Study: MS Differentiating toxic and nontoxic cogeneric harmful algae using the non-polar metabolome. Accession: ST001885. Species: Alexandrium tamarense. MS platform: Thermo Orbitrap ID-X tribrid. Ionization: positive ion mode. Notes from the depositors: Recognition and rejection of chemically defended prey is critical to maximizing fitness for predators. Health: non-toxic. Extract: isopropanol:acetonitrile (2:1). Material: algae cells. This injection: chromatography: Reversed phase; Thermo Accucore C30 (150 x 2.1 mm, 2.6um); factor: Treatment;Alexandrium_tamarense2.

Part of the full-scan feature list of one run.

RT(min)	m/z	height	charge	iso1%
8.50	880.833	6.5e6	1	59
8.51	908.807	6.6e6	1	79
8.54	874.786	1.4e8	1	61
8.55	944.864	1.2e7	1	61
8.55	958.880	8.0e6	1	68
8.55	932.864	7.6e6	1	64
8.55	849.773	6.9e7	1	27
8.55	918.849	1.1e7	1	68
8.55	972.802	5.8e6	1	71
8.56	898.786	1.7e7	1	60
8.57	853.726	6.7e6	1	53
8.62	1128.895	1.1e7	1	86
8.62	1154.911	1.1e7	1	87
8.64	900.802	1.0e7	1	62
8.66	910.823	1.7e7	1	64
8.67	950.817	3.3e7	1	68
8.67	884.807	1.7e7	1	61
8.67	944.864	1.4e7	1	57
8.68	874.786	1.3e8	1	61
8.68	994.880	1.1e7	1	66
8.68	958.880	8.5e6	1	71
8.68	1008.895	7.1e6	1	70
8.68	974.817	6.9e6	1	67
8.68	879.741	6.4e6	-	-
8.69	924.802	1.5e8	1	66
8.70	929.757	7.1e6	1	65
8.70	898.786	6.3e6	1	66
8.75	1002.848	2.6e7	1	71
8.76	976.833	2.3e7	1	70
8.79	714.619	2.0e7	1	56
8.79	1411.204	7.4e6	1	107
8.83	926.817	5.9e6	1	63
8.84	900.802	1.5e7	1	63
8.85	881.757	7.8e6	1	62
8.86	876.802	2.1e8	1	62
8.86	946.880	2.1e7	1	67
8.86	960.895	1.3e7	1	68
8.88	882.791	2.0e7	1	61
8.88	1709.554	1.2e7	1	109
8.89	850.786	3.4e8	1	60
